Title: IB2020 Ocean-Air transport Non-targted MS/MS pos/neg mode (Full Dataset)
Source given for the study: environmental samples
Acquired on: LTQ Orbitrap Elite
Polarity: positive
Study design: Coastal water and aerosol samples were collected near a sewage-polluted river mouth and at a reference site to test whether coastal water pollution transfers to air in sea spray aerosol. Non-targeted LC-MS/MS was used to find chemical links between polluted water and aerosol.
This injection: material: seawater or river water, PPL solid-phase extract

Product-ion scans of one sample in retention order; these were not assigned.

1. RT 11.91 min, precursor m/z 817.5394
817.533/15.0
769.885/1.0
759.543/35.5
757.538/100.0
709.485/1.1
73.883/1.2

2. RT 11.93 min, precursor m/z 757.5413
757.539/100.0

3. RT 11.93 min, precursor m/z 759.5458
759.544/100.0
757.538/59.9

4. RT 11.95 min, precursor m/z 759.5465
759.545/100.0
757.539/54.5

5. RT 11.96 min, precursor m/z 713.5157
713.513/100.0
513.337/0.5

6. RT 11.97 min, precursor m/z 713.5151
713.513/100.0
513.338/0.5

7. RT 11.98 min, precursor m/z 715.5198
715.519/100.0
713.512/35.7

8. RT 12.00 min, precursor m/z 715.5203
715.518/100.0
713.512/20.8
514.339/1.0

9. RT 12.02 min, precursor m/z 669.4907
669.488/100.0

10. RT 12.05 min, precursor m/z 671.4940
671.492/100.0
670.490/90.0

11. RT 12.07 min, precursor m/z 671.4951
671.635/3.0
671.493/100.0
670.632/2.5
670.587/2.3
670.490/76.9

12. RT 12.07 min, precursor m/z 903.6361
903.630/100.0
703.460/1.2
669.495/2.2
666.391/1.3
657.248/1.3
645.202/1.2
605.889/1.4
564.352/1.3
540.070/1.4
514.558/1.4
494.945/1.3
358.328/1.3
279.260/1.2
196.023/1.6
194.026/1.2
173.167/1.2
114.874/1.2
105.034/1.1
80.943/1.2
80.041/1.1

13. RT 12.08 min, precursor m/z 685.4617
685.454/71.8
603.458/11.0
583.363/10.2
481.192/9.3
477.165/10.0
455.340/14.3
421.170/10.8
400.255/10.1
395.822/9.6
374.740/10.7
347.720/10.7
321.040/12.4
263.065/10.2
248.275/10.5
228.204/38.0
227.199/100.0
172.822/10.3
164.008/26.3
123.013/9.7
113.056/12.4
99.857/10.4
65.047/10.0
58.025/8.9

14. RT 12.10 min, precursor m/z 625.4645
625.461/100.0

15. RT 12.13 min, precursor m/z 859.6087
859.605/100.0
660.433/0.8
659.428/1.8

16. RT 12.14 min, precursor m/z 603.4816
555.259/22.0
553.999/21.4
501.371/36.6
483.339/93.0
482.663/22.4
461.075/20.8
413.832/23.8
319.221/100.0
160.933/22.3
85.100/23.1
69.048/17.9
53.931/16.7

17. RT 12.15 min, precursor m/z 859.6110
859.606/100.0
660.434/0.9
659.432/2.1

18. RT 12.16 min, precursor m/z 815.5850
815.579/100.0
625.413/0.6
616.408/1.9
615.403/1.7
553.529/0.6

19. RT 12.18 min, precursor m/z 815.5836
815.579/100.0
616.408/1.3
615.401/2.6

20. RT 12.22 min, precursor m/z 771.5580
771.554/100.0
572.383/1.2
571.377/2.3

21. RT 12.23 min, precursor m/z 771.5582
771.555/100.0
572.381/1.2
571.379/2.2

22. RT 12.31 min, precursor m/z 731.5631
731.559/100.0
729.519/0.6

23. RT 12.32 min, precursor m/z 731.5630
731.560/100.0
729.534/1.3

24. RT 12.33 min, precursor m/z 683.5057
683.502/100.0
484.330/0.8
483.326/2.9

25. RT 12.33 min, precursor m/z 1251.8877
1065.954/15.9
953.615/62.1
952.619/100.0
951.595/29.9
877.970/14.6
756.006/15.7
668.505/14.8
625.143/17.1
552.239/16.3
444.299/16.4
241.132/15.8
219.746/16.6
204.228/22.8
196.018/15.3
125.877/15.9
74.893/12.2
60.004/12.4
53.016/12.3

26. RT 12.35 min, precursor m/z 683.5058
683.502/100.0
484.331/0.5
483.326/1.6

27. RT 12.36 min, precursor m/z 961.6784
961.673/100.0
183.923/0.5

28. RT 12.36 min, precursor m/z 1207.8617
1207.857/100.0
909.589/11.5
908.591/44.0
907.570/31.1
881.950/11.5
850.217/12.0
789.770/13.0
545.530/10.5
421.843/9.8
238.847/10.4
135.924/11.2
132.998/12.4
98.917/10.2
75.034/10.3
64.036/10.4
54.035/10.0

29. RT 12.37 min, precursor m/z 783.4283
783.424/32.5
557.218/6.5
556.220/30.0
555.217/100.0
453.280/1.9
329.025/7.4
307.222/1.2
288.995/2.4
274.182/1.9
273.178/11.6
270.984/14.2
230.991/1.6

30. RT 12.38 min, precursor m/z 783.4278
783.424/42.6
557.217/6.4
556.220/27.9
555.217/100.0
453.278/1.8
329.025/4.9
307.222/1.3
288.995/1.4
274.181/1.6
273.178/9.2
270.984/11.8
230.991/1.6

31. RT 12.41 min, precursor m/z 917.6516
917.647/100.0
717.466/0.7

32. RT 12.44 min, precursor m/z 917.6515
917.646/100.0
718.467/1.0
717.471/2.1

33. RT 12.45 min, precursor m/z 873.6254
873.621/100.0
673.442/1.0

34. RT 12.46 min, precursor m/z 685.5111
685.508/100.0
684.504/10.5

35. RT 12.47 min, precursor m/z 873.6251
873.622/100.0
673.451/0.6

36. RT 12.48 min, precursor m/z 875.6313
875.626/100.0
674.439/1.1

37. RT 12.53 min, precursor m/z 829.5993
829.595/100.0
629.421/0.7

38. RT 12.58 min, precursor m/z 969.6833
969.677/100.0
783.367/3.3
690.198/2.4
399.716/2.0
383.787/1.8
319.298/1.9
310.306/1.9
310.276/2.3
298.959/1.8
261.285/1.9
166.120/1.8
157.958/1.7
144.084/2.1
131.913/1.8
113.078/2.3
95.931/2.0
62.018/1.9

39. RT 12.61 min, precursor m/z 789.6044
789.601/100.0
227.200/1.0
211.093/0.6
195.002/0.7

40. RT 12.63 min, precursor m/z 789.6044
789.604/100.0
227.199/0.5

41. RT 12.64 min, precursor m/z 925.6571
925.651/100.0
691.564/1.3
451.702/1.1
410.481/1.1
402.822/1.1
389.760/1.1
387.061/1.2
363.149/1.2
351.925/1.1
283.153/1.1
260.764/1.3
239.062/1.1
214.139/1.3
154.913/1.0
139.168/1.1
98.024/1.0
92.109/1.2

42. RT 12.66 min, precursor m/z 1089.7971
1089.790/100.0
935.668/2.5
903.818/2.7
791.522/5.9
790.529/21.7
789.524/23.5
525.278/2.4
520.279/2.4
492.484/2.7
453.555/2.6
442.489/2.8
418.719/2.5
400.762/2.5
389.376/2.3
384.178/2.8
354.266/2.5
231.134/2.5
198.792/2.4
187.836/2.3
181.800/2.4
160.929/2.2
78.098/2.3
61.022/2.1

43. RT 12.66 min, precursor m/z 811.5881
811.585/100.0
581.225/0.8
556.216/0.8
555.214/1.2

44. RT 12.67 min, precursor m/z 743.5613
743.789/1.2
743.716/1.9
743.666/1.9
743.551/74.9
742.712/3.0
742.547/100.0

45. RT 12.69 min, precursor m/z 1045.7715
1045.765/100.0
794.790/1.2
786.846/1.9
747.505/5.4
746.504/19.2
745.501/27.1
543.172/1.2
525.061/1.1
471.146/1.2
284.345/1.1
203.932/1.1
182.886/1.1
173.916/1.2
164.978/1.2
154.196/1.5
114.080/1.2
94.959/1.1
90.037/1.2
82.882/1.1
57.000/1.1
54.972/1.0
51.913/1.1

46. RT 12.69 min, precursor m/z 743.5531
743.550/100.0
542.367/0.5

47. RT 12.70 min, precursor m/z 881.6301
881.626/100.0
740.281/0.7
620.165/0.7
606.219/1.3
605.210/2.1
604.218/1.9
398.087/0.7
361.012/0.7
321.177/0.8
309.276/1.2
271.988/0.7
269.246/1.0
239.094/0.6
236.247/0.6
227.199/2.8
199.132/0.7
163.046/0.7
128.868/0.6
124.952/0.6
121.019/0.6
114.025/0.6
82.058/0.7
54.976/0.6

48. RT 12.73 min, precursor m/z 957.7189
957.715/100.0
660.462/0.6
659.456/3.9
658.454/17.1
657.451/32.7

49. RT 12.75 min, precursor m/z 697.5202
697.517/100.0
497.342/0.7

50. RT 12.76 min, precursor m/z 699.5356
699.678/2.9
699.526/100.0
698.627/1.7
698.521/56.4

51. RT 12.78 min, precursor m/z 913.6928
913.688/100.0
912.087/1.5
808.969/0.7
772.290/0.6
712.474/0.8
688.249/0.6
615.431/4.4
614.427/24.3
613.423/41.1
592.655/0.8
474.543/0.7
363.402/0.8
265.755/0.7
252.836/0.8
235.837/0.7
201.820/0.6
94.890/0.6
92.963/0.6
58.947/0.7
